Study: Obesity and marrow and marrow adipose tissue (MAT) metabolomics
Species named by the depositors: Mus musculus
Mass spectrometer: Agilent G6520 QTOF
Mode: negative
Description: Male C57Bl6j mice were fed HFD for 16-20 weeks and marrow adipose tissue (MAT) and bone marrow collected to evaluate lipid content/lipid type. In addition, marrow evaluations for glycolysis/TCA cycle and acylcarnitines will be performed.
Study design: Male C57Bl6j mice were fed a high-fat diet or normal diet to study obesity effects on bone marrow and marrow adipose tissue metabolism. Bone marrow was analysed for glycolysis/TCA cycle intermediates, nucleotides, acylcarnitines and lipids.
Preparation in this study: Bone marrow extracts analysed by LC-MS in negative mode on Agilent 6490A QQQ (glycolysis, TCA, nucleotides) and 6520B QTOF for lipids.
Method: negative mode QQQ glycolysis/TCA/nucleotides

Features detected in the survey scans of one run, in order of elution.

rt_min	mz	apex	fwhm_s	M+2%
2.25	153.870	2.0e3	17	-
2.27	264.162	2.5e3	5	-
2.27	944.945	1.5e3	6	-
2.27	744.955	1.3e3	7	-
2.27	894.950	1.3e3	5	-
2.27	794.958	1.3e3	6	-
2.27	844.954	1.2e3	5	-
2.27	155.867	1.2e3	19	-
2.28	694.961	1.1e3	6	-
2.28	530.970	1.1e3	8	-
2.28	630.961	9.4e2	5	-
2.30	480.974	1.2e3	11	-
2.30	494.975	9.3e2	10	-
2.30	580.968	9.2e2	7	-
2.30	644.963	8.9e2	6	-
2.30	488.285	8.6e2	13	-
2.30	680.960	7.8e2	5	-
2.32	280.985	1.9e3	14	-
2.32	489.283	1.7e3	19	-
2.32	444.977	1.3e3	10	-
2.33	380.979	2.4e3	12	-
2.35	230.988	2.3e3	18	-
2.35	330.981	2.1e3	13	-
2.35	180.992	2.1e3	24	-
2.35	430.976	1.7e3	16	-
2.35	285.104	1.4e3	18	-
2.35	394.981	1.2e3	11	-
2.37	271.026	1.4e3	7	-
2.37	111.002	1.2e3	17	-
2.37	359.115	9.8e2	5	-
2.37	277.098	8.0e2	5	-
2.38	593.192	1.2e3	16	-
2.40	158.058	2.2e3	16	-
2.40	473.284	1.8e3	10	-
2.40	194.990	1.0e3	30	-
2.40	157.122	9.0e2	18	-
2.41	489.143	1.5e3	23	-
2.41	335.229	1.3e3	6	-
2.41	339.037	1.0e3	11	-
2.43	269.248	8.9e2	10	-
2.45	289.055	2.1e3	25	-
2.45	321.212	1.4e3	8	-
2.45	469.144	1.0e3	21	-
2.45	381.234	9.4e2	9	-
2.46	307.197	2.3e3	8	-
2.46	337.209	1.2e3	8	-
2.48	461.270	1.3e3	35	-
2.48	457.117	8.9e2	14	-
2.50	316.066	8.8e2	23	-
2.50	367.223	7.8e2	8	-
2.53	353.206	1.4e3	10	-
2.53	251.078	9.9e2	8	-
2.56	309.176	2.0e3	9	-
2.56	489.279	1.1e3	20	-
2.58	426.972	1.1e3	9	-
2.58	367.360	1.0e3	14	-
2.58	327.022	7.9e2	5	-
2.60	331.101	7.8e2	15	-
2.63	234.926	1.4e3	12	-
2.63	336.902	1.0e3	22	-
2.65	285.103	1.7e3	72	-
2.65	339.329	1.1e3	12	-
2.66	515.283	8.3e2	18	-
2.70	521.246	1.9e3	12	-
2.70	234.923	1.4e3	5	-
2.70	622.332	9.5e2	8	-
2.70	317.097	7.8e2	6	-
2.71	311.296	1.9e3	12	-
2.73	275.170	1.2e3	14	-
2.73	239.069	9.5e2	7	-
2.75	507.227	1.1e3	11	-
2.75	503.281	8.0e2	10	-
2.76	211.070	1.1e3	26	-
2.76	157.124	9.1e2	21	-
2.78	330.921	1.3e3	43	-
2.78	209.196	7.8e2	6	-
2.80	329.095	7.8e2	34	-
2.83	623.317	9.4e2	5	-
2.85	312.913	1.2e3	13	-
2.85	331.107	8.2e2	11	-
2.86	364.892	1.0e3	35	-
2.88	137.036	2.0e3	28	-
2.88	427.312	1.0e3	9	-
2.90	180.991	9.1e2	6	-
2.90	691.349	8.5e2	8	-
2.91	279.235	1.0e3	12	-
2.93	274.054	1.4e3	44	-
2.93	325.184	1.2e3	14	-
2.93	336.901	1.1e3	30	-
2.96	180.993	1.3e3	35	-
2.96	128.033	9.4e2	13	-
2.96	301.111	8.5e2	34	-
2.98	503.269	1.1e3	10	-
2.98	470.001	8.7e2	28	-
3.00	591.303	1.3e3	36	-
3.00	254.222	8.1e2	11	-
3.01	315.048	1.3e3	24	-
3.01	267.235	9.2e2	14	-
3.03	461.244	1.1e3	11	-
3.03	489.267	9.6e2	17	-
3.03	263.058	7.7e2	27	-
3.04	299.205	9.0e2	11	-
3.06	149.047	2.0e3	63	-
3.06	663.331	9.7e2	22	-
3.06	649.325	8.0e2	14	-
3.08	501.259	1.2e3	17	-
3.08	442.147	1.1e3	48	-
3.08	250.043	8.6e2	9	-
3.09	179.057	1.3e3	32	-
3.09	131.035	1.2e3	48	-
3.09	209.195	1.1e3	14	-
3.09	323.021	9.4e2	21	-
3.11	297.246	1.6e3	27	-
3.11	487.278	1.5e3	23	-
3.11	143.036	1.4e3	45	-
3.11	235.063	8.5e2	7	-
3.13	191.057	2.3e3	68	-
3.13	535.255	9.9e2	13	-
3.14	533.261	1.2e3	28	-
3.14	546.975	7.7e2	47	-
3.16	211.073	1.3e3	20	-
3.16	531.105	1.1e3	33	-
3.16	665.337	1.1e3	50	-
3.16	329.098	9.2e2	10	-
3.18	607.301	1.1e3	21	-
3.18	71.015	9.3e2	40	-
3.18	445.208	9.3e2	8	-
3.18	531.279	8.6e2	17	-
3.18	331.107	7.8e2	9	-
3.19	241.075	1.4e3	18	-
3.19	649.336	9.0e2	10	-
3.19	561.291	8.0e2	12	-
3.23	448.146	1.0e3	16	-
3.24	209.198	9.9e2	6	-
3.24	389.175	8.4e2	7	-
3.26	179.056	1.3e3	15	-
3.26	211.070	1.2e3	17	-
3.26	235.065	1.1e3	22	-
3.28	349.020	1.5e3	46	-
3.28	444.148	1.0e3	10	-
3.29	120.040	1.8e3	38	-
3.29	345.094	1.5e3	63	-
3.31	487.279	1.5e3	8	-
3.31	380.975	1.1e3	12	-
3.31	213.186	1.0e3	22	-
3.31	323.026	9.5e2	18	-
3.31	478.242	8.6e2	13	-
3.33	461.251	1.4e3	9	-
3.33	473.246	8.9e2	13	-
3.33	577.289	8.5e2	34	-
3.34	393.020	1.7e3	66	-
3.34	489.266	1.1e3	7	-
3.34	311.173	9.5e2	15	-
3.36	501.258	1.0e3	21	-
3.36	327.021	9.4e2	39	-
3.36	463.226	9.2e2	7	-
3.36	663.341	8.9e2	27	-
3.38	325.190	1.0e3	6	-
3.38	607.305	8.3e2	26	-
3.41	193.079	1.9e3	13	-
3.41	389.173	1.3e3	8	-
3.41	345.154	1.1e3	11	-
3.41	250.041	8.2e2	7	-
3.43	507.248	1.2e3	30	-
3.43	469.998	1.0e3	30	-
3.44	517.269	1.2e3	41	-
3.44	605.312	8.5e2	21	-
3.46	487.278	1.6e3	108	-
3.46	519.258	1.4e3	27	-
3.46	489.258	1.4e3	7	-
3.46	387.199	1.3e3	21	-
3.46	625.311	8.7e2	30	-
3.46	609.306	7.8e2	33	-
3.48	501.263	1.0e3	10	-
3.48	581.286	8.7e2	14	-
3.49	529.281	1.2e3	25	-
3.49	565.279	9.4e2	14	-
3.49	288.068	8.3e2	16	-
3.51	153.023	1.6e3	20	-
3.51	445.221	1.3e3	19	-
3.53	347.137	1.8e3	27	-
3.53	421.202	1.6e3	16	-
3.53	310.901	1.1e3	11	-
3.53	405.191	1.1e3	22	-
3.53	211.134	9.9e2	25	-
3.54	447.226	1.8e3	33	-
3.56	325.183	1.1e3	24	-
3.56	593.304	8.3e2	15	-
3.56	591.309	7.8e2	7	-
3.58	461.246	2.0e3	33	-
3.58	433.208	1.3e3	59	-
3.58	373.183	1.3e3	15	-
3.58	478.246	9.1e2	10	-
3.59	551.273	1.8e3	27	-
3.59	535.272	1.3e3	26	-
3.59	475.238	1.0e3	14	-
3.59	473.238	9.5e2	14	-
3.59	185.155	7.9e2	28	-
3.61	521.259	1.3e3	43	-
3.61	505.256	1.1e3	35	-
3.61	212.929	9.4e2	16	-
3.61	276.054	8.0e2	19	-
3.61	495.219	7.8e2	37	-
3.63	265.148	1.3e3	20	-
3.63	515.274	1.0e3	53	-
3.63	459.223	1.0e3	45	-
3.63	533.269	9.9e2	25	-
3.63	547.279	9.1e2	45	-
3.64	493.233	1.9e3	28	-
3.64	373.190	1.4e3	17	-
3.64	519.266	1.2e3	24	-
3.64	217.055	1.0e3	27	-
3.64	591.298	7.8e2	5	-
3.66	237.082	8.1e2	19	-
3.68	421.214	1.5e3	15	-
3.68	417.203	1.2e3	70	-
3.68	567.270	1.1e3	24	-
3.68	267.159	9.8e2	42	-
3.68	250.984	9.6e2	17	-
3.68	415.195	8.9e2	25	-
3.68	501.255	8.7e2	9	-
3.69	316.064	9.1e2	49	-
3.69	135.896	8.0e2	46	-
3.71	345.156	2.0e3	26	-
3.71	329.158	1.6e3	21	-
3.71	180.997	1.2e3	28	-
3.71	491.251	1.2e3	20	-
3.71	280.986	9.9e2	41	-
3.71	505.265	9.5e2	25	-
3.72	193.081	1.7e3	9	-
3.72	431.199	1.2e3	13	-
3.72	517.270	1.0e3	30	-
3.72	549.280	9.8e2	14	-
3.74	330.978	1.4e3	92	-
3.74	265.145	1.1e3	5	-
3.74	297.154	9.9e2	53	-
3.74	624.321	8.7e2	63	-
3.74	275.109	8.3e2	16	-
3.76	503.270	1.4e3	9	-
3.76	475.243	1.0e3	11	-
3.76	463.237	9.6e2	5	-
3.76	287.109	8.4e2	11	-
3.76	486.252	8.1e2	75	-
3.77	373.184	1.2e3	15	-
3.79	461.251	1.7e3	27	-
3.79	549.269	8.8e2	38	-
3.81	501.262	1.1e3	58	-
3.81	505.251	8.8e2	10	-
3.81	565.286	8.2e2	12	-
3.82	285.107	1.4e3	15	-
3.82	389.179	1.4e3	9	-
3.82	326.021	9.2e2	17	-
3.84	421.219	1.6e3	34	-
3.84	493.238	1.2e3	20	-
3.84	329.096	1.1e3	63	-
3.84	316.063	1.1e3	9	-
3.84	491.244	9.3e2	9	-
3.84	533.273	9.1e2	12	-
3.84	341.033	8.7e2	31	-
3.84	297.031	8.4e2	19	-
3.84	372.141	8.1e2	28	-
3.86	475.233	1.2e3	9	-
3.86	387.196	9.4e2	13	-
3.86	361.178	9.0e2	8	-
3.86	470.258	8.9e2	29	-
3.86	363.167	8.1e2	9	-
3.87	253.020	7.8e2	53	-
3.89	193.084	1.3e3	8	-
3.89	199.007	1.1e3	30	-
3.91	519.259	7.8e2	24	-
3.92	124.992	1.4e3	27	-
3.92	373.177	7.8e2	16	-
3.94	396.866	9.1e2	112	-
3.96	401.194	8.9e2	11	-
3.97	171.139	2.0e3	54	-
3.97	445.225	9.6e2	6	-
3.97	435.204	8.5e2	35	-
3.99	311.166	1.4e3	22	-
3.99	329.159	9.9e2	14	-
3.99	211.064	8.2e2	23	-
4.01	332.916	7.8e2	19	-
4.02	211.933	1.2e3	126	-
4.02	313.911	7.8e2	30	-
4.04	347.168	9.4e2	8	-
4.06	477.242	8.6e2	16	-
4.07	314.908	1.4e3	48	-
4.07	461.257	1.2e3	35	-
4.09	359.174	1.5e3	14	-
4.09	290.908	1.1e3	64	-
4.09	250.980	1.1e3	11	-
4.09	212.931	8.7e2	56	-
4.09	507.248	8.6e2	26	-
4.11	288.071	1.2e3	32	-
4.11	489.271	1.0e3	16	-
4.12	193.055	1.2e3	22	-
4.12	419.205	1.1e3	20	-
4.12	486.251	8.0e2	23	-
4.16	273.133	1.6e3	31	-
4.16	275.113	1.3e3	20	-
4.16	347.099	9.5e2	12	-
4.16	246.054	9.2e2	18	-
4.16	270.899	9.0e2	14	-
4.17	287.122	8.6e2	8	-
4.17	365.034	8.3e2	33	-
4.17	463.231	8.1e2	12	-
4.19	380.974	1.1e3	9	-
4.21	503.272	9.8e2	39	-
4.22	227.130	1.5e3	25	-
4.22	171.102	7.8e2	54	-
4.24	433.208	1.3e3	5	-
4.24	250.982	9.7e2	13	-
4.24	463.238	8.1e2	9	-
4.26	289.911	1.3e3	29	-
4.26	253.218	9.9e2	64	-
4.26	297.031	9.3e2	34	-
4.26	486.248	9.1e2	5	-
4.26	326.020	7.9e2	8	-
4.27	180.995	1.0e3	13	-
4.27	430.978	9.6e2	78	-
4.27	388.139	8.7e2	11	-
4.29	221.083	1.6e3	37	-
4.29	265.148	1.2e3	54	-
4.29	309.104	7.7e2	16	-
4.31	285.106	1.6e3	17	-
4.31	401.192	8.1e2	12	-
4.34	119.029	1.3e3	8	-
4.34	257.929	1.1e3	93	-
4.34	431.197	8.8e2	7	-
4.35	421.223	1.3e3	43	-
4.37	250.040	1.1e3	6	-
4.37	415.182	8.0e2	17	-
4.39	311.909	1.1e3	88	-
4.40	327.019	1.9e3	95	-
4.40	174.956	1.7e3	292	-
4.40	347.089	1.1e3	6	-
4.40	262.068	8.0e2	29	-
4.40	335.903	7.7e2	54	-
4.42	292.893	2.5e3	178	-
4.42	331.126	1.2e3	7	-
4.44	135.032	1.4e3	39	-
4.44	119.024	1.4e3	52	-
4.44	361.185	9.0e2	13	-
4.45	227.128	1.7e3	29	-
4.45	356.996	1.5e3	105	-
4.47	330.921	1.7e3	105	-
4.47	253.018	1.0e3	7	-
4.47	419.211	9.7e2	6	-
4.47	291.105	9.1e2	12	-
4.49	470.255	9.1e2	66	-
4.49	365.892	8.2e2	67	-
4.49	273.127	8.1e2	9	-
4.49	253.220	7.7e2	9	-
4.50	388.135	1.1e3	72	-
4.50	347.096	1.0e3	15	-
4.50	250.979	9.1e2	12	-
4.50	359.167	8.9e2	24	-
4.50	403.192	7.8e2	12	-
4.54	313.909	7.7e2	12	-
4.55	229.110	1.2e3	42	-
4.55	263.062	1.2e3	15	-
4.55	304.067	7.8e2	56	-
4.57	160.843	2.3e3	186	-
4.57	337.900	9.5e2	81	-
4.59	265.151	8.4e2	8	-
4.59	155.866	7.8e2	21	-
4.64	276.930	8.2e2	14	-
4.67	461.264	1.1e3	25	-
4.67	270.900	9.8e2	35	-
4.69	285.101	1.5e3	19	-
4.70	311.170	1.2e3	98	-
4.72	241.217	8.5e2	10	-
4.74	209.068	1.3e3	100	-
4.74	489.268	9.7e2	19	-
4.74	313.917	8.5e2	29	-
4.74	289.120	8.4e2	21	-
4.79	128.035	1.2e3	69	-
4.79	293.179	8.9e2	13	-
4.80	325.186	9.6e2	15	-
4.80	380.972	9.4e2	7	-
4.80	253.018	9.0e2	18	-
4.80	501.255	8.3e2	6	-
4.85	280.987	8.8e2	39	-
4.87	173.960	8.3e2	11	-
4.90	275.111	1.1e3	19	-
4.90	276.052	1.1e3	132	-
4.90	253.218	8.3e2	37	-
4.90	250.981	8.0e2	11	-
4.94	250.033	8.0e2	9	-
4.97	198.955	9.9e2	61	-
4.97	250.983	8.4e2	19	-
4.98	199.806	1.3e3	50	-
4.98	225.108	1.0e3	13	-
5.02	421.226	1.1e3	39	-
5.02	347.093	9.2e2	52	-
5.03	311.906	9.1e2	5	-
5.05	275.105	8.3e2	4	-
5.07	290.908	1.1e3	95	-
5.08	272.885	2.1e3	147	-
5.08	173.959	1.2e3	166	-
5.10	489.278	8.8e2	13	-
